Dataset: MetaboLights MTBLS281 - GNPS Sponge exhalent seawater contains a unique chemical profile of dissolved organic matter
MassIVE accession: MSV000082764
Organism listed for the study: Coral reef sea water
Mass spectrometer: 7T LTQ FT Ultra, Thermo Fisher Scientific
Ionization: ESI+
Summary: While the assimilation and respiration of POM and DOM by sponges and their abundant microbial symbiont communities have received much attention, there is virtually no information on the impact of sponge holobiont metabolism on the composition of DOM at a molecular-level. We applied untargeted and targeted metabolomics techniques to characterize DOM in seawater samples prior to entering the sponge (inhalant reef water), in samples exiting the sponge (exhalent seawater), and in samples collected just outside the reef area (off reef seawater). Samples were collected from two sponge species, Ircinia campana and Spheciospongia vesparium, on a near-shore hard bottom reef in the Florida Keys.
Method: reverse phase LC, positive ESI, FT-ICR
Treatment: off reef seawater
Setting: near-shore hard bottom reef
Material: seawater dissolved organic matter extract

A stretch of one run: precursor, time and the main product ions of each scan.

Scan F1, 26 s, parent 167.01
masses <- c(107.0260, 109.1256, 110.1106, 110.9885, 120.9857, 124.0496, 124.9462, 125.9096, 138.9845, 140.1839, 148.9906, 149.9754)
heights <- c(4, 3, 2, 38, 9, 6, 100, 33, 17, 8, 31, 13)

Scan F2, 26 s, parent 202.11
masses <- c(118.0169, 126.0230, 127.9262, 129.9245, 139.9347, 141.9798, 143.0594, 144.1764, 155.9694, 157.0809, 159.0255, 160.0023, 161.0025, 166.0479, 170.0172, 174.0937, 183.9785, 184.8877)
heights <- c(7, 33, 9, 7, 7, 21, 15, 6, 26, 8, 9, 34, 33, 7, 16, 41, 100, 22)

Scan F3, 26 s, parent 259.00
masses <- c(161.0974, 198.9336, 200.1556, 201.1811, 213.0865, 214.0071, 215.1500, 216.2371, 216.9499, 217.8836, 223.0443, 228.7859, 230.0643, 231.0649, 235.7953, 240.0985, 240.9734, 241.8212)
heights <- c(8, 10, 8, 9, 39, 12, 9, 9, 23, 100, 6, 23, 7, 36, 6, 14, 85, 9)

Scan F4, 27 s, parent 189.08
masses <- c(85.0323, 95.1305, 110.9278, 126.9748, 128.9442, 131.0573, 133.0424, 143.0630, 143.8629, 145.0246, 147.0724, 147.9727, 161.1499, 162.0047, 167.9781, 171.0166, 172.0733, 173.1343)
heights <- c(5, 6, 7, 12, 11, 18, 8, 18, 6, 10, 24, 29, 25, 5, 5, 100, 10, 4)

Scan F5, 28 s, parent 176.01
masses <- c(70.9263, 71.9677, 120.0514, 130.0458, 130.8617, 131.8267, 133.0891, 133.9066, 134.8804, 140.1239, 144.0813, 148.0320, 148.9954, 154.9743, 156.8797, 157.9553, 159.0737, 160.9632)
heights <- c(5, 5, 4, 32, 4, 4, 15, 28, 16, 8, 8, 62, 11, 7, 6, 100, 18, 7)

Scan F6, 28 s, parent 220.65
masses <- c(110.9324, 139.0386, 150.0384, 150.9288, 161.0777, 165.0948, 174.0543, 174.9305, 176.0052, 176.9216, 178.0294, 178.9647, 179.8730, 192.0659, 193.0513, 201.9884, 203.0055, 204.0825)
heights <- c(7, 11, 10, 8, 17, 9, 14, 32, 18, 19, 29, 40, 11, 41, 26, 59, 100, 10)

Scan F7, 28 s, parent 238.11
masses <- c(153.9420, 159.9580, 164.0140, 166.0547, 178.0701, 179.0460, 192.1723, 192.9785, 194.0644, 195.0563, 196.0012, 196.9731, 201.8721, 206.0157, 209.0978, 210.0024, 220.0535, 221.0300)
heights <- c(6, 5, 9, 12, 13, 9, 28, 5, 9, 6, 14, 8, 8, 8, 5, 25, 100, 12)

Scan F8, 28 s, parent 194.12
masses <- c(123.8381, 125.8915, 134.0432, 134.9128, 136.0032, 138.0361, 148.0581, 149.1732, 150.0409, 150.9178, 151.9611, 152.9029, 162.0188, 166.0139, 172.8246, 175.0675, 176.0211, 177.0086)
heights <- c(9, 9, 12, 28, 14, 12, 34, 7, 13, 15, 100, 95, 7, 64, 9, 10, 89, 23)

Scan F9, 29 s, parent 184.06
masses <- c(97.9589, 99.9189, 101.9092, 110.9857, 113.9334, 123.9127, 125.0615, 125.9867, 137.9844, 140.0666, 141.0366, 141.9923, 142.8293, 152.0741, 154.0403, 155.8723, 165.9563, 167.0618)
heights <- c(8, 4, 4, 4, 3, 24, 15, 5, 11, 4, 5, 100, 31, 11, 6, 9, 70, 13)

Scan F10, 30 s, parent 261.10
masses <- c(143.0571, 173.1804, 173.8396, 199.0751, 201.1243, 203.1471, 213.0557, 215.1434, 216.2312, 217.0305, 218.0988, 218.9397, 219.8220, 224.9987, 229.0032, 232.9982, 243.0712, 244.0507)
heights <- c(3, 3, 3, 3, 12, 6, 3, 21, 3, 10, 4, 100, 8, 12, 5, 27, 76, 12)

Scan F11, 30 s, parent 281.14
masses <- c(169.0661, 181.0561, 183.0200, 195.9145, 207.1546, 218.0642, 221.1218, 223.2527, 225.2205, 235.1172, 235.9643, 237.1385, 238.9441, 239.9577, 244.8985, 253.1297, 263.0683, 264.2619)
heights <- c(6, 7, 5, 8, 5, 4, 8, 5, 8, 28, 12, 9, 24, 22, 25, 16, 100, 9)

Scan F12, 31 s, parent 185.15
masses <- c(71.0343, 94.9083, 97.0751, 107.0528, 109.1338, 121.1459, 125.0964, 126.0794, 138.9792, 140.0832, 140.9929, 142.9999, 144.0305, 149.0657, 152.9678, 156.9853, 167.0256, 168.0002)
heights <- c(4, 4, 3, 4, 4, 3, 6, 3, 13, 3, 10, 8, 15, 27, 7, 10, 100, 10)

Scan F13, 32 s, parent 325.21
masses <- c(237.1092, 268.1655, 269.1176, 278.7386, 280.0274, 281.1974, 283.1983, 283.7303, 289.2144, 292.9344, 297.1894, 306.9833, 308.0730)
heights <- c(2, 14, 100, 5, 4, 3, 3, 6, 2, 4, 5, 24, 3)

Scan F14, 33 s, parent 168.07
masses <- c(97.9897, 107.9725, 109.0264, 112.0103, 123.9204, 125.9431, 127.0647, 137.9845, 139.9884, 149.9437, 151.0313)
heights <- c(5, 2, 2, 2, 8, 100, 4, 7, 10, 36, 3)

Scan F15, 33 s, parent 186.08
masses <- c(60.0167, 98.0986, 113.9140, 123.9929, 125.9546, 126.9483, 138.0319, 140.0702, 142.0061, 144.0692, 154.0080, 156.0308, 158.0993, 167.9963, 169.0310)
heights <- c(3, 3, 3, 3, 31, 8, 11, 8, 12, 29, 5, 2, 4, 100, 4)

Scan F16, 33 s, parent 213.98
masses <- c(94.9425, 109.9520, 114.0338, 128.0214, 141.0016, 154.1079, 154.9735, 158.0693, 167.0859, 167.9322, 171.1604, 172.0679, 172.9269, 177.2109, 186.0139, 195.1255, 196.0338, 197.0199)
heights <- c(8, 9, 10, 39, 9, 15, 13, 32, 10, 12, 16, 21, 94, 23, 37, 45, 100, 24)

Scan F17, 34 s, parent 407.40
masses <- c(168.0934, 170.0428, 191.2155, 251.0459, 283.3547, 315.0522, 346.9869, 348.8728, 354.0388, 361.3935, 361.9478, 365.8927, 371.1231, 374.9630, 378.9961, 388.6588, 389.2701, 390.1976)
heights <- c(17, 13, 11, 12, 26, 10, 47, 20, 14, 20, 14, 46, 20, 15, 43, 32, 100, 12)

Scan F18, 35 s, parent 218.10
masses <- c(125.9471, 137.9884, 140.0186, 147.0886, 155.1614, 155.8935, 159.0288, 162.0579, 167.9256, 172.0049, 173.0371, 175.1640, 176.0497, 176.9496, 186.0085, 189.9763, 200.0245, 201.0038)
heights <- c(25, 9, 3, 3, 3, 5, 10, 3, 100, 4, 4, 5, 17, 47, 46, 20, 63, 11)

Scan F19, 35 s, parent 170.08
masses <- c(81.9953, 85.9670, 108.9865, 109.8671, 111.0387, 111.8816, 113.9303, 123.9566, 126.0401, 126.9822, 127.9820, 128.8958, 137.9454, 139.9600, 141.9279, 149.1642, 151.9717, 152.9407)
heights <- c(4, 4, 5, 25, 14, 3, 3, 11, 5, 3, 100, 4, 3, 3, 16, 3, 96, 5)

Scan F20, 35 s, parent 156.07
masses <- c(96.0562, 97.0421, 100.0052, 109.9570, 112.1085, 113.9768, 115.0306, 128.1275, 138.0001, 138.9340)
heights <- c(6, 3, 2, 22, 3, 100, 4, 16, 66, 6)

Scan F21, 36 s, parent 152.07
masses <- c(81.9031, 82.9422, 93.1022, 95.9843, 107.0373, 108.9644, 109.9640, 110.9089, 123.9561, 134.0214, 134.8944, 138.1244)
heights <- c(5, 35, 2, 5, 3, 5, 100, 16, 21, 27, 15, 3)

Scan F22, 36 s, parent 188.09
masses <- c(100.0419, 110.0214, 110.8917, 116.1455, 125.9097, 127.9296, 129.0124, 141.9557, 143.0872, 143.9837, 144.9951, 145.9637, 146.9167, 152.1099, 156.0574, 160.1217, 169.9567, 170.9702)
heights <- c(5, 4, 5, 3, 35, 13, 6, 19, 3, 5, 4, 24, 9, 6, 5, 4, 100, 11)

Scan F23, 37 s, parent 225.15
masses <- c(137.1630, 151.0786, 153.0604, 163.1234, 165.1068, 166.0273, 167.0901, 169.1474, 179.0191, 180.0868, 181.1965, 183.0035, 183.8860, 189.1195, 193.1228, 197.0078, 207.0193, 208.0062)
heights <- c(4, 5, 4, 5, 10, 11, 9, 9, 14, 5, 5, 16, 19, 12, 11, 17, 100, 11)

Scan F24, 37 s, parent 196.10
masses <- c(85.9942, 110.0796, 122.1080, 128.0279, 133.0656, 135.9891, 137.0874, 150.0421, 151.1277, 152.0278, 153.0316, 154.0221, 154.8930, 161.0657, 164.1470, 167.9984, 178.0070, 179.1171)
heights <- c(5, 7, 6, 9, 5, 16, 13, 19, 5, 9, 9, 68, 75, 11, 8, 23, 100, 31)

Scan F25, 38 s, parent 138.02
masses <- c(68.9942, 81.8897, 83.9281, 95.0570, 95.9436, 96.8970, 105.9494, 109.1110, 110.0812, 111.0197, 119.9810, 121.0385, 128.0888)
heights <- c(10, 8, 3, 6, 100, 24, 2, 2, 26, 13, 22, 7, 2)

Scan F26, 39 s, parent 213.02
masses <- c(95.0794, 99.0567, 135.1331, 139.1406, 152.0461, 153.1162, 154.9487, 166.0914, 167.0700, 168.0324, 171.0288, 171.9393, 177.0564, 184.0775, 185.1019, 194.1071, 195.0676, 196.1283)
heights <- c(9, 7, 5, 6, 6, 9, 5, 6, 25, 6, 12, 10, 21, 6, 12, 13, 100, 6)

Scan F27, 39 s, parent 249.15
masses <- c(159.1739, 161.1487, 165.1787, 175.0730, 189.0536, 190.2167, 193.0225, 203.1099, 204.0571, 205.1978, 207.0389, 208.1148, 213.0832, 217.1268, 220.0466, 220.9328, 231.0124, 232.1130)
heights <- c(4, 5, 4, 5, 15, 9, 11, 17, 9, 7, 17, 7, 18, 6, 4, 19, 100, 20)

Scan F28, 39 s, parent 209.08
masses <- c(133.1186, 134.9715, 147.1364, 149.0531, 150.0050, 153.0680, 163.0814, 164.0537, 165.1177, 167.0977, 168.1028, 173.0118, 177.1363, 181.0448, 191.0932, 192.1013, 193.1713, 194.1917)
heights <- c(6, 8, 7, 32, 12, 10, 24, 7, 9, 40, 10, 7, 12, 30, 100, 9, 8, 8)

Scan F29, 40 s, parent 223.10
masses <- c(121.1241, 135.1182, 149.0414, 151.1433, 162.0342, 163.0587, 164.1854, 165.0301, 176.9135, 178.1160, 181.0080, 181.9047, 195.0602, 196.1303, 204.9971, 205.8727, 207.0988, 223.1000)
heights <- c(7, 7, 6, 7, 5, 16, 6, 7, 61, 10, 19, 10, 26, 6, 100, 5, 9, 18)

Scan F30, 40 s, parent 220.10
masses <- c(111.0729, 134.0574, 159.8864, 160.9565, 163.0077, 163.8703, 173.9836, 176.0298, 177.0270, 177.9829, 178.8884, 188.0613, 191.0094, 192.0088, 193.0740, 202.0273, 202.9836, 205.1497)
heights <- c(8, 10, 11, 8, 13, 6, 28, 12, 21, 38, 38, 18, 8, 26, 11, 100, 24, 12)

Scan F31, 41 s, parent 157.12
masses <- c(83.0049, 97.0284, 98.1218, 111.0610, 111.9932, 112.9864, 113.9246, 114.9539, 121.0636, 124.9728, 129.1685, 138.9906, 139.9987)
heights <- c(2, 10, 2, 10, 3, 8, 4, 11, 8, 9, 8, 100, 4)

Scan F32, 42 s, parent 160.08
masses <- c(60.0742, 85.0884, 96.9913, 97.8763, 100.0329, 111.9745, 113.1393, 113.9412, 116.0991, 117.0303, 117.9377, 118.9655, 124.0133, 125.9019, 128.0348, 132.0354, 142.0099, 143.0067)
heights <- c(5, 6, 8, 7, 17, 3, 4, 16, 19, 5, 12, 5, 4, 3, 29, 18, 100, 38)

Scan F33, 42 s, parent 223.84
masses <- c(120.8745, 124.9317, 151.0932, 162.9575, 164.0179, 165.0059, 177.0284, 177.9330, 179.9099, 181.0459, 182.0662, 182.9126, 195.0417, 196.0237, 200.8879, 204.9954, 206.0132, 206.9886)
heights <- c(9, 9, 9, 16, 8, 35, 34, 17, 13, 20, 29, 91, 30, 26, 8, 100, 79, 14)

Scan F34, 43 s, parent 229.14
masses <- c(110.9453, 128.8684, 141.1411, 146.9533, 155.0519, 169.0706, 170.0059, 182.9869, 185.1514, 187.0370, 188.0044, 193.0176, 197.1223, 201.1188, 211.0002, 211.8806, 214.1617, 229.1368)
heights <- c(5, 25, 3, 24, 3, 12, 10, 12, 3, 6, 10, 11, 4, 12, 100, 6, 3, 14)

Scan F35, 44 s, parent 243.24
masses <- c(126.0655, 165.1780, 183.0132, 184.1905, 187.0122, 193.1360, 196.8292, 198.0263, 199.1343, 200.0569, 200.8960, 202.0253, 206.9115, 211.0461, 215.0557, 216.2118, 225.0048, 226.1261)
heights <- c(6, 5, 11, 16, 8, 4, 14, 49, 5, 19, 11, 30, 13, 20, 25, 16, 100, 5)

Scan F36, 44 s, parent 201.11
masses <- c(95.0428, 101.0855, 108.9968, 111.1078, 127.1186, 128.9773, 140.8776, 145.0941, 147.0794, 155.0014, 156.0010, 158.9315, 159.8792, 164.9983, 168.8757, 173.1206, 182.9402, 183.8230)
heights <- c(3, 3, 4, 17, 5, 57, 12, 4, 4, 11, 12, 20, 46, 5, 4, 16, 100, 10)

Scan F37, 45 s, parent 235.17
masses <- c(74.9733, 126.9989, 149.1018, 153.0839, 163.1886, 173.0648, 175.1304, 179.0159, 189.1380, 190.0555, 191.0733, 191.9707, 192.9683, 199.1054, 206.1034, 206.9912, 217.0087, 218.1365)
heights <- c(4, 5, 4, 5, 4, 5, 11, 36, 27, 6, 13, 12, 33, 10, 5, 25, 100, 14)

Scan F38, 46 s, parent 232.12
masses <- c(125.9964, 138.0483, 149.9914, 152.1459, 168.0204, 169.9187, 172.1235, 174.0541, 176.0912, 186.1548, 188.9773, 190.0172, 190.8886, 196.2514, 200.0206, 204.0852, 214.0278, 215.1281)
heights <- c(20, 8, 9, 6, 19, 12, 10, 8, 8, 20, 9, 17, 13, 7, 37, 42, 100, 13)

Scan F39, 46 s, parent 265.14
masses <- c(177.0406, 186.9823, 189.1390, 193.0343, 201.0034, 203.0340, 204.9987, 209.1039, 219.0436, 220.2124, 220.9307, 223.1551, 224.0043, 233.0900, 237.1837, 242.1191, 246.9777, 248.0999)
heights <- c(6, 3, 4, 8, 8, 6, 13, 7, 27, 6, 9, 10, 11, 4, 14, 4, 100, 12)

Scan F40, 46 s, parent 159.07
masses <- c(74.0440, 82.9309, 84.9809, 86.9282, 88.0300, 99.0039, 102.0576, 102.9738, 112.9160, 114.0383, 114.9652, 116.0146, 117.0146, 117.9278, 126.9543, 131.0193, 141.0177, 142.0637)
heights <- c(5, 3, 3, 3, 3, 8, 27, 7, 23, 6, 14, 16, 9, 7, 20, 17, 100, 10)

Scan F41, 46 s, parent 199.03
masses <- c(68.9973, 80.9353, 83.0691, 92.9393, 94.9955, 97.0176, 100.0215, 107.1102, 111.0293, 114.0925, 121.0892, 128.1658, 139.0264, 153.0983, 157.9194, 163.1973, 180.9804, 182.0748)
heights <- c(14, 21, 36, 13, 20, 37, 10, 18, 18, 12, 20, 10, 15, 16, 50, 21, 100, 12)

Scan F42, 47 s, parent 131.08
masses <- c(69.9267, 84.9023, 86.1107, 86.8933, 88.0964, 88.9505, 89.9212, 101.0171, 103.1356, 112.9814, 113.8964)
heights <- c(3, 64, 8, 17, 7, 11, 87, 8, 3, 100, 76)

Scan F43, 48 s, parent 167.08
masses <- c(84.9069, 97.0267, 106.9677, 109.0376, 110.9803, 112.0965, 121.0098, 123.0229, 123.9145, 124.9975, 125.8913, 138.9328, 140.0813, 148.9648, 149.9369)
heights <- c(4, 2, 3, 2, 83, 3, 10, 4, 5, 100, 51, 15, 22, 56, 25)

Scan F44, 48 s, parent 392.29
masses <- c(148.9063, 150.0954, 168.0309, 206.1966, 260.8666, 280.2758, 282.2022, 291.8757, 343.9483, 345.9045, 348.1484, 348.9914, 351.2494, 355.6662, 374.1097, 375.0541)
heights <- c(100, 24, 23, 6, 17, 5, 6, 8, 5, 13, 15, 15, 12, 11, 20, 59)

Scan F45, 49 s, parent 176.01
masses <- c(88.9708, 97.0101, 102.9233, 107.9979, 116.0037, 118.0982, 130.0224, 131.9614, 133.1616, 133.9642, 134.9222, 136.0576, 140.1527, 143.9506, 148.0251, 149.0596, 157.9356, 159.0036)
heights <- c(9, 6, 8, 6, 12, 11, 24, 5, 16, 34, 14, 6, 11, 6, 58, 7, 100, 30)

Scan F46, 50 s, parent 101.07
masses <- c(55.0285, 57.9439, 72.9893, 74.0070, 83.0328, 83.8956)
heights <- c(4, 11, 38, 45, 100, 35)

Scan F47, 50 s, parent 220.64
masses <- c(138.0516, 139.0137, 150.9409, 152.1586, 161.0744, 162.0450, 174.0896, 175.0873, 176.0054, 177.1481, 178.0907, 179.0828, 188.2023, 192.0545, 193.1715, 202.1322, 203.0455, 204.1236)
heights <- c(9, 9, 7, 7, 28, 10, 13, 33, 18, 24, 35, 29, 10, 36, 29, 47, 100, 11)

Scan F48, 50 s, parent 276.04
masses <- c(157.8527, 171.8921, 187.9437, 196.9181, 198.1144, 213.0767, 215.2506, 218.0252, 226.1487, 230.1012, 231.0940, 232.0726, 233.2203, 234.1706, 248.0864, 257.1203, 258.1759, 259.1844)
heights <- c(8, 7, 9, 12, 7, 7, 8, 9, 7, 13, 16, 24, 14, 10, 27, 37, 100, 17)

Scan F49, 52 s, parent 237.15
masses <- c(111.0625, 121.0829, 136.9108, 159.1317, 177.0847, 178.1363, 179.1414, 181.2283, 191.1156, 192.0957, 192.9969, 194.9384, 195.9124, 204.8730, 209.0686, 210.0880, 218.9703, 220.1296)
heights <- c(7, 5, 6, 8, 21, 17, 7, 10, 21, 6, 10, 36, 7, 6, 54, 5, 100, 14)

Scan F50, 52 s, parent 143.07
masses <- c(82.9283, 84.8723, 85.9855, 96.8898, 98.0144, 98.8575, 100.0647, 100.9113, 106.9523, 110.8748, 114.9622, 124.9199, 125.8862)
heights <- c(5, 2, 2, 17, 2, 4, 3, 3, 3, 19, 8, 100, 2)

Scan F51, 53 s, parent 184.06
masses <- c(102.0162, 112.0142, 113.9010, 123.9678, 125.0769, 126.1571, 128.0249, 138.1083, 140.0127, 141.9420, 142.9111, 152.0669, 153.9819, 156.0851, 165.9824, 167.0281)
heights <- c(3, 3, 3, 27, 8, 5, 6, 8, 5, 100, 30, 17, 3, 11, 70, 23)

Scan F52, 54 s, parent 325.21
masses <- c(168.1164, 213.1473, 261.1774, 268.1674, 269.1531, 283.1316, 283.8745, 297.2949, 307.0052)
heights <- c(3, 3, 3, 23, 100, 2, 4, 7, 21)

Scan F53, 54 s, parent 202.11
masses <- c(84.0019, 114.0439, 125.0593, 126.0047, 129.9340, 140.0391, 141.9959, 155.9498, 157.9539, 159.0876, 159.9100, 160.8889, 165.9728, 169.9904, 174.1447, 175.2241, 184.0469, 185.1320)
heights <- c(9, 8, 9, 22, 8, 7, 34, 21, 12, 10, 37, 38, 12, 20, 25, 10, 100, 51)

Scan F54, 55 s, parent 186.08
masses <- c(59.9536, 88.0071, 97.9905, 113.9351, 125.9477, 126.9899, 129.9346, 138.0615, 140.0211, 141.9759, 143.9216, 150.0456, 156.0255, 158.0264, 167.9362, 169.1004, 186.0789)
heights <- c(2, 3, 3, 2, 29, 8, 3, 10, 7, 9, 27, 3, 3, 5, 100, 3, 7)

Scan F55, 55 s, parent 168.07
masses <- c(97.9678, 111.9992, 122.1262, 123.0835, 123.8382, 124.9584, 125.8866, 126.9564, 137.9937, 139.9248, 149.9258, 151.0510)
heights <- c(5, 6, 4, 2, 8, 2, 100, 5, 10, 12, 44, 8)

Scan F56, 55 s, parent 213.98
masses <- c(95.0278, 124.1270, 127.9209, 139.0298, 154.1278, 157.9991, 168.0427, 169.1149, 170.1427, 171.8505, 172.8643, 177.0773, 182.0441, 184.0373, 186.0089, 195.0807, 196.0274, 197.0751)
heights <- c(12, 15, 45, 14, 18, 77, 18, 16, 14, 21, 73, 25, 18, 25, 43, 89, 100, 31)

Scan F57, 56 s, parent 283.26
masses <- c(109.1419, 135.1314, 177.0745, 195.0477, 207.1704, 215.0322, 223.0550, 226.0917, 237.1316, 241.1515, 241.8859, 247.2699, 248.2357, 255.0573, 256.0756, 263.1599, 265.1076, 266.2582)
heights <- c(5, 8, 9, 12, 10, 5, 15, 6, 20, 12, 9, 22, 5, 18, 8, 5, 100, 19)

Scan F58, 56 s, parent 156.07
masses <- c(96.0130, 96.8635, 99.9613, 109.9319, 110.9294, 113.0021, 113.8776, 114.9437, 127.9207, 137.8992, 139.0036)
heights <- c(6, 6, 2, 20, 2, 2, 100, 3, 19, 67, 5)

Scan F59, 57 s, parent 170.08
masses <- c(81.9056, 98.0505, 99.8703, 109.9394, 110.9309, 111.9521, 123.9445, 124.9812, 126.0498, 127.9973, 138.0475, 140.0972, 142.0975, 143.1112, 151.9792, 152.8744)
heights <- c(5, 3, 3, 17, 15, 4, 11, 2, 5, 83, 2, 3, 11, 3, 100, 10)

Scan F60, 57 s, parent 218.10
masses <- c(126.0341, 138.0870, 139.9826, 146.8483, 154.8356, 156.1022, 159.0378, 167.9348, 171.9545, 174.1016, 176.0335, 176.9227, 181.9732, 185.9225, 189.1357, 190.1492, 199.9919, 200.9660)
heights <- c(21, 12, 3, 4, 3, 5, 7, 100, 26, 10, 17, 32, 12, 52, 4, 20, 55, 9)

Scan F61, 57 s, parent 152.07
masses <- c(82.9445, 96.0447, 109.0332, 109.9092, 110.8626, 111.9634, 123.1265, 124.0434, 124.9993, 133.9522, 134.9082, 140.0036)
heights <- c(24, 3, 4, 100, 13, 3, 3, 29, 8, 27, 17, 3)

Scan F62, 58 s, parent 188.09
masses <- c(83.9719, 84.9685, 109.9130, 111.0475, 113.9631, 116.1591, 125.9221, 128.0042, 142.0351, 143.9641, 146.0554, 147.0604, 152.0473, 155.9194, 160.0171, 161.0088, 170.0818, 171.0280)
heights <- c(5, 4, 8, 10, 5, 2, 55, 16, 27, 11, 17, 4, 8, 14, 12, 5, 100, 19)

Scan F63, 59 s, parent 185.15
masses <- c(59.8996, 70.8870, 97.0367, 111.0762, 113.0205, 121.0575, 124.9750, 126.0326, 139.0603, 140.8979, 142.1398, 143.0338, 143.8361, 149.0332, 152.9101, 157.0130, 167.0150, 168.0120)
heights <- c(3, 2, 5, 3, 6, 5, 9, 3, 11, 11, 3, 7, 11, 26, 9, 6, 100, 10)

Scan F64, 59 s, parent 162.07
masses <- c(71.8849, 86.0615, 119.8686, 133.9193, 134.9449, 137.8942, 144.0387, 145.0152, 162.0713)
heights <- c(5, 3, 100, 6, 2, 3, 16, 7, 26)

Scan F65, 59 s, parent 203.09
masses <- c(90.9894, 95.0693, 119.0707, 127.0011, 128.9039, 131.0399, 133.0675, 135.9444, 142.9760, 146.9509, 154.8861, 157.0969, 159.0902, 161.0455, 170.9965, 175.1138, 180.1536, 185.0949)
heights <- c(5, 10, 6, 5, 8, 7, 11, 6, 8, 10, 7, 18, 16, 14, 17, 60, 5, 100)

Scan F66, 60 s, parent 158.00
masses <- c(88.0136, 97.9559, 99.0016, 101.9244, 112.0319, 113.8875, 115.0506, 115.9324, 116.8704, 130.0934, 136.9872, 139.9356, 141.0891)
heights <- c(4, 6, 2, 31, 8, 4, 3, 7, 100, 4, 2, 26, 8)

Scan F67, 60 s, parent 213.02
masses <- c(83.0137, 95.0708, 109.1065, 110.9917, 121.0742, 138.9297, 152.0052, 153.1311, 154.0560, 166.8913, 170.1434, 170.9726, 177.1490, 180.9422, 185.0639, 194.1373, 195.0449, 195.9946)
heights <- c(4, 7, 3, 7, 5, 4, 3, 3, 5, 20, 5, 18, 26, 6, 8, 18, 100, 11)

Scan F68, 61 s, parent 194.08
masses <- c(110.0917, 120.0857, 134.0908, 135.0151, 135.9805, 138.0113, 148.1132, 149.0887, 149.9526, 150.9704, 152.0026, 152.8541, 159.0693, 161.8363, 164.1870, 166.0374, 176.0534, 176.9480)
heights <- c(7, 6, 10, 12, 5, 15, 11, 12, 13, 13, 62, 100, 7, 7, 8, 27, 93, 35)

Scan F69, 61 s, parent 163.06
masses <- c(78.9535, 88.8635, 90.9435, 103.0782, 107.1469, 117.1548, 119.0564, 119.9600, 120.9417, 121.9050, 124.9975, 126.9881, 135.1124, 136.0638, 139.0019, 145.0087, 146.0708, 146.8281)
heights <- c(4, 3, 7, 3, 11, 6, 6, 7, 100, 40, 5, 4, 23, 12, 5, 49, 14, 3)

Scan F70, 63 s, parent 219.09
masses <- c(134.8876, 152.8035, 159.1804, 160.1351, 160.9275, 163.0920, 168.9812, 173.1169, 174.9639, 176.1544, 176.9717, 183.1333, 187.0666, 190.9774, 191.9739, 201.0038, 202.0631, 203.1073)
heights <- c(15, 8, 16, 10, 7, 7, 21, 17, 10, 18, 71, 12, 13, 60, 11, 100, 12, 13)

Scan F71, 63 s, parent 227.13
masses <- c(95.0005, 110.8962, 120.8820, 150.8110, 153.0772, 154.9421, 166.8858, 168.0262, 171.0490, 181.1369, 184.0878, 185.0444, 186.0380, 191.0882, 195.1617, 199.0344, 209.0411, 209.9678)
heights <- c(4, 3, 3, 3, 4, 6, 3, 6, 6, 10, 4, 4, 9, 11, 3, 18, 100, 6)

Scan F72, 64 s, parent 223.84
masses <- c(109.0748, 155.1567, 163.0323, 164.0839, 164.8800, 176.9830, 178.1182, 179.0096, 180.0309, 181.0737, 181.9801, 182.9969, 191.2025, 195.1330, 196.1205, 205.0263, 205.9411, 206.9626)
heights <- c(10, 8, 35, 14, 34, 52, 33, 15, 20, 22, 22, 53, 9, 31, 28, 100, 98, 26)

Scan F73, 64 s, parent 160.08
masses <- c(72.0832, 73.9474, 75.0271, 87.9703, 89.0652, 97.9477, 99.8764, 108.9499, 113.9857, 115.0858, 117.0762, 118.0846, 128.1097, 132.0080, 141.9822, 142.9949, 145.0065)
heights <- c(5, 2, 7, 2, 4, 6, 10, 4, 21, 7, 9, 14, 32, 19, 100, 36, 6)

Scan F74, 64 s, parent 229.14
masses <- c(101.0352, 111.0912, 128.9702, 146.9115, 151.0296, 152.0417, 169.0930, 183.1641, 184.9327, 186.0488, 187.0618, 187.9281, 193.0972, 200.9584, 211.0595, 212.1107)
heights <- c(3, 3, 16, 27, 5, 2, 3, 4, 5, 6, 11, 10, 10, 9, 100, 4)
